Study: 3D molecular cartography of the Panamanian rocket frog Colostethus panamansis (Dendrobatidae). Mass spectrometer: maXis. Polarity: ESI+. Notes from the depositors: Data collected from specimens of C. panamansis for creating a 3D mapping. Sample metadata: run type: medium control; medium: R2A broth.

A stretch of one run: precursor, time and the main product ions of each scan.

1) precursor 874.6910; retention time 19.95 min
m/z 203.0350 : 607 | 223.1638 : 850 | 227.1941 : 690 | 228.1999 : 999 | 255.2351 : 767 | 256.2384 : 654 | 407.0059 : 785 | 505.3172 : 714 | 559.5172 : 654 | 871.9955 : 660

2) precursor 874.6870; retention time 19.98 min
m/z 169.0786 : 593 | 227.1967 : 999 | 255.2366 : 467 | 256.2422 : 989 | 268.8505 : 567 | 382.1660 : 492 | 418.9762 : 552 | 490.9525 : 552 | 748.9051 : 472 | 872.1545 : 492

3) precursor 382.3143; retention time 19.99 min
m/z 112.0763 : 441 | 180.1005 : 186 | 225.1567 : 185 | 234.1124 : 571 | 279.1675 : 292 | 291.1689 : 663 | 292.1789 : 212 | 336.2299 : 999 | 337.2320 : 392 | 338.2345 : 184

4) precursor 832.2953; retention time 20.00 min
m/z 167.0561 : 202 | 225.0388 : 162 | 239.0963 : 583 | 299.0614 : 580 | 300.0576 : 191 | 355.0683 : 999 | 356.0737 : 437 | 359.0252 : 290 | 415.0328 : 205 | 829.5936 : 194

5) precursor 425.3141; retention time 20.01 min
m/z 128.9461 : 597 | 131.0037 : 608 | 195.0987 : 999 | 210.1453 : 608 | 298.1526 : 603 | 298.1752 : 683 | 309.1831 : 832 | 315.1161 : 689 | 365.1408 : 585 | 423.2879 : 637

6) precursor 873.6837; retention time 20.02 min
m/z 199.1646 : 169 | 226.9504 : 190 | 227.2016 : 999 | 229.2118 : 194 | 255.2320 : 699 | 256.2335 : 392 | 271.0175 : 239 | 283.2599 : 174 | 697.7832 : 205 | 869.6797 : 179

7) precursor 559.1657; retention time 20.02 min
m/z 223.0652 : 849 | 224.0612 : 999 | 225.0618 : 919 | 226.9548 : 992 | 299.0657 : 651 | 301.0636 : 608 | 357.0703 : 906 | 358.0720 : 688 | 374.1052 : 582 | 557.4828 : 846

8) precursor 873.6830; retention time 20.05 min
m/z 133.0896 : 316 | 216.9210 : 353 | 227.1977 : 989 | 228.2054 : 288 | 255.2331 : 999 | 256.2365 : 685 | 325.1765 : 290 | 559.5346 : 365 | 560.5151 : 409 | 870.6946 : 344

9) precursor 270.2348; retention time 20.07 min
m/z 98.0597 : 67 | 123.0806 : 78 | 126.0899 : 75 | 140.1110 : 69 | 167.1190 : 90 | 168.1001 : 243 | 207.1528 : 232 | 225.1598 : 999 | 226.1588 : 286 | 230.1387 : 64

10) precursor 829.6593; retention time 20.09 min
m/z 226.9486 : 447 | 227.1983 : 280 | 239.0924 : 519 | 256.2319 : 251 | 285.0100 : 242 | 299.0593 : 317 | 355.0684 : 999 | 359.0277 : 330 | 415.0285 : 275 | 429.0880 : 270

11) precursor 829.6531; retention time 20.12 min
m/z 167.0558 : 280 | 216.9203 : 386 | 218.9279 : 277 | 225.0471 : 255 | 226.9514 : 931 | 239.0928 : 489 | 299.0632 : 301 | 355.0704 : 999 | 356.0732 : 273 | 359.0269 : 285

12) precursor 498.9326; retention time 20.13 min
m/z 158.9639 : 999 | 193.8439 : 82 | 226.9514 : 834 | 227.0897 : 79 | 289.1727 : 76 | 295.1512 : 108 | 431.2708 : 98 | 441.2591 : 67 | 452.2571 : 74 | 497.4096 : 96

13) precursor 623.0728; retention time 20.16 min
m/z 158.9632 : 325 | 216.9231 : 344 | 226.9525 : 584 | 393.9656 : 276 | 413.9775 : 165 | 455.9901 : 171 | 475.9920 : 269 | 477.9869 : 359 | 540.0065 : 999 | 558.0198 : 240

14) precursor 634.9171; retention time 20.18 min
m/z 158.9635 : 468 | 226.9522 : 999 | 251.0345 : 68 | 286.9869 : 33 | 301.1699 : 35 | 337.1084 : 54 | 362.9204 : 123 | 377.2419 : 46 | 430.9096 : 49 | 633.3778 : 58

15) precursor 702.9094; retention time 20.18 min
m/z 158.9639 : 295 | 159.9681 : 23 | 216.9242 : 42 | 226.9517 : 999 | 294.9380 : 57 | 362.9308 : 151 | 377.2424 : 38 | 430.9153 : 93 | 699.9769 : 27 | 700.4667 : 47

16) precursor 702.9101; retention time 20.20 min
m/z 158.9634 : 208 | 177.0938 : 21 | 216.9203 : 29 | 226.9510 : 999 | 227.9531 : 21 | 294.9376 : 43 | 362.9251 : 134 | 430.9160 : 58 | 700.4642 : 45 | 700.9789 : 22

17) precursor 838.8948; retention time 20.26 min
m/z 158.9614 : 76 | 218.9214 : 23 | 226.9511 : 999 | 227.9575 : 44 | 294.9391 : 95 | 362.9270 : 356 | 430.9135 : 310 | 431.9118 : 30 | 498.9005 : 98 | 566.8914 : 43

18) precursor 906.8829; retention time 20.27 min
m/z 158.9610 : 115 | 226.9508 : 999 | 294.9348 : 46 | 355.0717 : 65 | 362.9243 : 360 | 377.2475 : 36 | 430.9117 : 413 | 498.9037 : 113 | 499.9079 : 52 | 566.8895 : 77

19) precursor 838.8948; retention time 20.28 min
m/z 158.9633 : 151 | 226.9525 : 999 | 227.9562 : 97 | 251.0207 : 35 | 294.9403 : 108 | 362.9265 : 262 | 430.9192 : 376 | 431.9143 : 38 | 498.9014 : 78 | 566.9088 : 24

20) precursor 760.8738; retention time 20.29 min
m/z 158.9654 : 140 | 216.9223 : 495 | 218.9208 : 154 | 226.9517 : 999 | 336.9331 : 65 | 352.8976 : 132 | 354.8984 : 82 | 362.9221 : 137 | 420.8890 : 179 | 430.9080 : 61

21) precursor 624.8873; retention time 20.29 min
m/z 158.9649 : 47 | 216.9240 : 91 | 226.9526 : 175 | 331.9561 : 28 | 415.9724 : 23 | 477.9909 : 48 | 540.0112 : 90 | 558.0206 : 41 | 622.0302 : 999 | 623.0345 : 216

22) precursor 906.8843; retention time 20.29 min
m/z 158.9626 : 148 | 226.9521 : 999 | 294.9368 : 103 | 355.0721 : 102 | 359.0340 : 66 | 362.9272 : 516 | 430.9136 : 382 | 498.9036 : 144 | 566.8884 : 85 | 634.8846 : 69

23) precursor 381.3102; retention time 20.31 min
m/z 126.0903 : 153 | 180.0990 : 177 | 225.1612 : 153 | 234.1132 : 754 | 236.1294 : 185 | 279.1699 : 283 | 291.1675 : 972 | 292.1743 : 237 | 336.2280 : 999 | 337.2379 : 170

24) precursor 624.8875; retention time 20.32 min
m/z 158.9649 : 93 | 216.9230 : 127 | 226.9501 : 168 | 415.9735 : 38 | 476.0072 : 36 | 477.9894 : 35 | 540.0135 : 110 | 558.0232 : 40 | 622.0306 : 999 | 623.0320 : 218

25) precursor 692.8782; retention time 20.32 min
m/z 147.0032 : 52 | 158.9626 : 185 | 216.9216 : 502 | 218.9209 : 147 | 226.9518 : 999 | 228.9522 : 34 | 251.0305 : 41 | 352.8953 : 136 | 420.8906 : 38 | 422.8904 : 55

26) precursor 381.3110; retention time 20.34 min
m/z 126.0906 : 208 | 180.1043 : 131 | 206.1177 : 184 | 225.1616 : 106 | 234.1127 : 409 | 235.1185 : 138 | 236.1280 : 212 | 279.1680 : 168 | 291.1697 : 724 | 336.2287 : 999

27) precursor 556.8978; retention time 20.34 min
m/z 148.9333 : 89 | 158.9657 : 706 | 158.9957 : 98 | 216.9234 : 741 | 218.9218 : 138 | 226.9511 : 999 | 299.0716 : 93 | 356.0818 : 86 | 554.3290 : 99 | 555.3771 : 77

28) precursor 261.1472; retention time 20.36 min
m/z 105.0661 : 686 | 147.0840 : 929 | 159.0904 : 999 | 190.1377 : 600 | 201.1097 : 626 | 216.1479 : 712 | 247.0973 : 869 | 259.1190 : 582

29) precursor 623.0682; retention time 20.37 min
m/z 216.9228 : 140 | 226.9542 : 243 | 393.9671 : 215 | 411.9853 : 140 | 413.9795 : 205 | 455.9901 : 255 | 475.9928 : 295 | 477.9923 : 423 | 540.0063 : 999 | 558.0164 : 428

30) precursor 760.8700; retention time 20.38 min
m/z 140.0683 : 173 | 158.9633 : 180 | 163.0373 : 111 | 216.9215 : 466 | 226.9527 : 999 | 227.9544 : 133 | 352.8972 : 142 | 362.9225 : 129 | 654.0340 : 99 | 673.5182 : 97
